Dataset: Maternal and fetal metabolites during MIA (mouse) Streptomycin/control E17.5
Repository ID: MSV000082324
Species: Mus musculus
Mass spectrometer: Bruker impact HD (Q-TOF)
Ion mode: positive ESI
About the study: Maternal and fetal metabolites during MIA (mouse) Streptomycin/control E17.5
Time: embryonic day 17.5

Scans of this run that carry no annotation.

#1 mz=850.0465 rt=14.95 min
m/z,rel_int
173.996,18
471.950,18
543.961,22
563.960,18
655.968,14
675.972,25
807.924,14
807.997,100
808.997,23
850.046,55

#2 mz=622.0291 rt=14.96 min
m/z,rel_int
186.965,9
210.912,8
245.935,21
265.943,8
287.947,10
289.953,8
311.936,9
331.955,8
393.975,10
622.032,100

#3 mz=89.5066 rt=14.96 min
m/z,rel_int
74.935,4
76.931,2
77.998,9
79.017,17
86.007,13
87.005,100
88.006,4

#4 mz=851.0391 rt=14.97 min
m/z,rel_int
234.973,12
339.940,15
503.950,13
523.960,20
583.963,17
655.986,13
675.975,36
695.993,17
808.001,100
809.011,14

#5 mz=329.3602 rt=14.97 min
m/z,rel_int
190.874,24
208.885,35
218.874,17
226.892,100
236.876,35
246.863,21
254.894,29
281.889,18
282.883,77
305.904,51

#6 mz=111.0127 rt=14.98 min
m/z,rel_int
77.999,6
86.007,4
87.004,100
90.947,9
96.009,56
97.008,5
98.013,6
99.013,6
99.948,8
105.014,6
